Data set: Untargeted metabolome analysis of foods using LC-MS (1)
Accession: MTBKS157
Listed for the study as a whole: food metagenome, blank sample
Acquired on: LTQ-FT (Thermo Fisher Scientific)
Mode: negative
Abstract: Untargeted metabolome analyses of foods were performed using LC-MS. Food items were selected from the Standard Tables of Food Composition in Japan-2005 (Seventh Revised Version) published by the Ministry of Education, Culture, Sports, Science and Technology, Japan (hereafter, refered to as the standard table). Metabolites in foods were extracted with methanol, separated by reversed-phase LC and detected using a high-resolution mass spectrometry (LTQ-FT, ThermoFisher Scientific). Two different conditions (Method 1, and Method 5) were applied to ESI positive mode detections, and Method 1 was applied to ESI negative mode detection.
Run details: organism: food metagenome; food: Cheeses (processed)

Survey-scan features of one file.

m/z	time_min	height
549.167	11.47	2.6e4
600.706	11.51	6.5e4
757.411	11.51	6.4e4
286.861	11.51	5.7e4
288.859	11.51	5.2e4
480.795	11.51	4.4e4
714.626	11.51	4.4e4
1381.133	11.51	4.2e4
606.741	11.51	4.2e4
668.693	11.51	3.8e4
660.661	11.51	3.2e4
920.766	11.51	3.0e4
606.652	11.51	2.8e4
774.582	11.51	2.7e4
614.745	11.54	7.3e4
612.650	11.54	7.1e4
750.211	11.54	7.0e4
519.215	11.54	6.5e4
1124.127	11.54	6.0e4
516.975	11.54	5.9e4
748.649	11.54	5.3e4
789.238	11.54	5.0e4
563.839	11.54	4.7e4
613.696	11.54	3.6e4
839.169	11.54	3.2e4
394.620	11.54	3.1e4
615.798	11.54	2.8e4
460.382	11.54	2.7e4
843.105	11.57	8.2e4
964.836	11.57	7.8e4
562.956	11.57	7.3e4
962.255	11.57	7.2e4
562.076	11.57	6.9e4
967.432	11.57	6.8e4
517.720	11.57	6.4e4
1120.624	11.57	6.3e4
677.028	11.57	6.0e4
747.093	11.57	5.2e4
560.324	11.57	5.2e4
1127.652	11.57	5.2e4
1122.373	11.57	4.7e4
561.199	11.57	4.7e4
675.756	11.57	4.5e4
481.136	11.57	4.2e4
610.570	11.57	4.2e4
673.225	11.57	3.9e4
1125.888	11.57	3.7e4
552.478	11.57	3.7e4
518.466	11.57	3.3e4
845.086	11.57	3.2e4
483.075	11.57	3.2e4
518.840	11.57	3.1e4
966.132	11.57	3.1e4
479.852	11.57	2.8e4
671.967	11.57	2.6e4
789.213	11.61	5.5e4
846.081	11.61	4.0e4
577.733	11.61	3.7e4
1354.020	11.61	3.6e4
635.691	11.61	3.0e4
459.818	11.61	2.9e4
1348.939	11.61	2.8e4
1343.899	11.61	2.8e4
502.231	11.61	2.6e4
690.554	11.65	6.9e4
539.139	11.65	5.8e4
552.447	11.65	4.1e4
424.961	11.65	3.3e4
394.610	11.65	3.3e4
920.735	11.65	2.8e4
613.831	11.68	6.4e4
789.203	11.72	4.8e4
613.826	11.72	4.3e4
474.962	11.72	3.4e4
626.061	11.72	2.8e4
608.021	11.72	2.8e4
613.815	11.75	4.9e4
568.103	11.75	4.2e4
359.045	11.75	3.7e4
789.188	11.75	3.5e4
552.436	11.75	3.4e4
417.003	11.75	3.1e4
337.063	11.75	2.8e4
586.038	11.75	2.8e4
424.954	11.75	2.7e4
495.000	11.75	2.6e4
215.033	11.78	6.2e4
488.162	11.78	4.3e4
332.947	11.78	2.7e4
442.027	11.78	2.6e4
435.044	11.81	4.4e4
503.164	11.85	1.0e5
561.123	11.85	5.3e4
439.086	11.85	2.7e4
481.182	11.88	7.4e4
565.164	11.88	3.7e4
879.469	11.88	3.3e4
623.122	11.88	3.2e4
401.179	11.88	3.2e4
563.120	11.88	3.0e4
601.141	11.88	2.9e4
543.182	11.92	5.0e4
334.992	11.92	2.7e4
999.568	11.92	2.6e4
515.284	11.99	3.2e4
552.290	11.99	2.7e4
815.463	12.03	1.5e5
851.440	12.03	7.0e4
780.401	12.07	1.1e5
317.147	12.07	3.6e4
323.029	12.07	2.6e4
1280.726	12.14	7.6e4
362.120	12.14	2.8e4
323.029	12.18	3.7e4
631.269	12.22	1.2e5
537.268	12.22	3.3e4
384.102	12.29	7.8e4
409.209	12.29	6.6e4
230.115	12.29	6.2e4
467.168	12.29	2.8e4
288.073	12.29	2.7e4
482.080	12.29	2.6e4
668.266	12.32	1.3e5
690.248	12.32	3.6e4
346.056	12.35	7.7e4
286.188	12.35	3.6e4
404.015	12.35	2.5e4
400.231	12.39	1.1e5
499.216	12.39	6.4e4
371.157	12.39	4.7e4
436.208	12.39	4.5e4
494.167	12.39	3.2e4
521.198	12.39	2.9e4
535.193	12.39	2.6e4
698.204	12.43	3.4e4
444.229	12.46	4.9e4
466.242	12.46	3.9e4
393.153	12.54	3.0e4
372.135	12.58	5.0e4
541.206	12.62	1.0e5
577.183	12.62	8.0e4
599.165	12.62	4.1e4
617.201	12.62	2.9e4
639.183	12.62	2.6e4
938.441	12.66	3.4e4
421.150	12.81	1.1e5
407.155	12.81	8.8e4
443.132	12.81	5.8e4
771.353	12.81	5.0e4
483.150	12.81	4.4e4
793.335	12.81	4.0e4
465.114	12.81	3.9e4
505.132	12.81	3.1e4
501.090	12.81	2.7e4
479.108	12.81	2.6e4
782.294	12.85	3.5e4
897.321	12.92	7.3e4
681.332	12.96	6.6e4
714.452	13.01	3.6e4
373.173	13.01	2.8e4
742.447	13.05	9.8e4
800.406	13.05	2.7e4
931.429	13.09	5.0e4
445.205	13.13	2.5e4
491.229	13.17	9.8e4
544.253	13.17	6.2e4
589.211	13.17	5.3e4
527.206	13.17	5.3e4
414.199	13.17	4.5e4
773.395	13.17	4.5e4
549.188	13.17	3.3e4
590.262	13.17	2.7e4
1039.490	13.21	3.8e4
752.370	13.24	1.5e5
742.458	13.24	1.4e5
387.225	13.24	1.0e5
836.394	13.24	4.7e4
361.010	13.24	3.8e4
774.352	13.24	2.8e4
678.230	13.31	9.6e4
749.348	13.31	7.7e4
630.310	13.34	9.0e4
846.386	13.34	6.8e4
1152.630	13.38	1.6e5
812.299	13.38	6.7e4
693.294	13.38	4.6e4
1046.468	13.38	3.3e4
937.295	13.41	1.5e5
819.265	13.41	1.3e5
627.238	13.41	1.3e5
919.369	13.41	8.8e4
914.496	13.41	6.3e4
424.076	13.41	4.4e4
435.958	13.41	3.9e4
690.533	13.41	3.3e4
613.808	13.41	3.2e4
586.163	13.41	3.1e4
679.242	13.41	3.0e4
1111.395	13.41	2.9e4
750.211	13.41	2.9e4
